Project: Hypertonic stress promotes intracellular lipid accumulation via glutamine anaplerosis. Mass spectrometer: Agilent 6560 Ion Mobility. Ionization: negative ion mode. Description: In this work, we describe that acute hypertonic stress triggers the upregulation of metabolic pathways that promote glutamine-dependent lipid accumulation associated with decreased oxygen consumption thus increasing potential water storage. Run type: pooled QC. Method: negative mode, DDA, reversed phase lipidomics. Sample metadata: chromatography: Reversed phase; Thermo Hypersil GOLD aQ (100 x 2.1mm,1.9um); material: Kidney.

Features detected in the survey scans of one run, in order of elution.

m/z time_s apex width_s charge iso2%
721.048 1143 3.9e3 9 - -
747.045 1143 3.9e3 41 - -
283.003 1143 3.9e3 19 - -
292.997 1143 3.6e3 7 - -
671.039 1143 3.5e3 37 - -
817.052 1143 3.5e3 8 - -
413.008 1143 4.4e3 4 - -
483.012 1143 4.2e3 17 - -
369.011 1143 3.8e3 7 - -
274.996 1143 3.7e3 8 - -
805.048 1143 3.7e3 84 - -
1194.923 1143 3.7e3 238 - -
263.001 1143 3.6e3 14 - -
755.043 1143 3.6e3 30 - -
417.013 1144 4.6e3 14 - -
369.002 1144 4.4e3 32 - -
593.030 1144 4.1e3 92 - -
577.031 1144 4.0e3 30 - -
555.026 1144 3.9e3 52 - -
491.020 1144 3.6e3 29 - -
527.020 1145 5.0e3 28 - -
447.020 1145 3.8e3 14 - -
577.027 1145 3.7e3 24 - -
867.053 1145 3.6e3 78 - -
387.013 1146 4.7e3 84 - -
1094.930 1146 4.4e3 275 - -
381.007 1146 4.4e3 19 - -
375.005 1146 4.1e3 31 - -
595.027 1146 3.9e3 20 - -
453.017 1146 3.8e3 22 - -
409.008 1146 3.7e3 7 - -
827.050 1146 3.5e3 15 - -
683.038 1148 4.5e3 65 - -
317.001 1148 4.5e3 12 - -
581.025 1148 4.4e3 32 - -
969.063 1148 3.9e3 101 - -
337.001 1148 3.7e3 6 - -
715.029 1148 3.6e3 9 - -
351.006 1148 6.0e3 65 - -
441.008 1148 3.9e3 19 - -
